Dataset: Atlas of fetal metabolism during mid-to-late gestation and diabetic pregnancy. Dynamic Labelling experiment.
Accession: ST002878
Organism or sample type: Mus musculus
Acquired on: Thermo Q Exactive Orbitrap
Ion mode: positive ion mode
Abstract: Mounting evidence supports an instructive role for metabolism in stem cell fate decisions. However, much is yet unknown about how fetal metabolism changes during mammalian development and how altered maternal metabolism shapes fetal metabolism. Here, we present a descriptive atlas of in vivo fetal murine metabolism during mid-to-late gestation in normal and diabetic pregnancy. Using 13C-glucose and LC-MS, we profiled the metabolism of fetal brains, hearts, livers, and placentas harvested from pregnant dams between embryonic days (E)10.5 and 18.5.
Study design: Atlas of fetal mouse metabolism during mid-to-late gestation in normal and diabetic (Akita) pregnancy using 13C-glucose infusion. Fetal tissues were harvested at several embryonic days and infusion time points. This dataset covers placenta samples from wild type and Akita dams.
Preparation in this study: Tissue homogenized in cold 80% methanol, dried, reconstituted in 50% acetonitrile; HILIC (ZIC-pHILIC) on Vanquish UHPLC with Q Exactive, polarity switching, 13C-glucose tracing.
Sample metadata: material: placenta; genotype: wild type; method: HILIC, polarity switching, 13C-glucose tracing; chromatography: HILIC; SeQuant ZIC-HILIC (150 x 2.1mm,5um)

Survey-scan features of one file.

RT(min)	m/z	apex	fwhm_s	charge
20.18	393.9044	3.3e3	167	-
20.18	140.0814	2.8e3	23	-
20.24	102.0132	7.4e4	33	-
20.24	251.9773	1.1e4	302	-
20.24	163.0385	5.5e3	541	-
20.24	223.0955	2.9e3	59	-
20.24	158.0961	2.8e3	23	-
20.29	199.9968	5.7e3	362	-
20.29	313.9821	4.2e3	366	-
20.35	144.0426	1.5e4	403	-
20.35	97.0762	3.1e3	49	-
20.40	274.9431	6.4e4	409	-
20.40	274.9930	1.8e4	355	-
20.40	256.9328	1.3e4	393	-
20.40	334.9094	8.6e3	352	-
20.40	156.9740	6.5e3	219	-
20.40	315.9279	3.8e3	98	-
20.40	379.8987	3.4e3	279	-
20.40	148.0601	3.3e3	85	-
20.40	347.9647	2.9e3	43	-
20.45	297.9590	2.1e4	457	-
20.45	538.8371	6.1e3	322	-
20.45	431.8892	4.9e3	216	-
20.45	126.0547	4.8e3	115	-
20.45	132.1016	4.5e3	544	-
20.45	240.1698	3.8e3	160	-
20.45	212.1383	3.4e3	30	-
20.45	258.9662	3.3e3	23	-
20.45	147.0760	3.2e3	127	-
20.45	344.2266	3.1e3	82	-
20.45	279.1001	3.0e3	49	-
20.45	149.1169	3.0e3	69	-
20.45	212.1637	2.6e3	23	-
20.51	120.1018	9.0e4	23	-
20.51	233.9668	6.7e4	338	-
20.51	197.0164	5.1e4	358	-
20.51	416.8705	8.6e3	328	-
20.51	545.9965	7.1e3	359	-
20.51	394.8886	5.6e3	269	-
20.51	360.9012	5.2e3	243	-
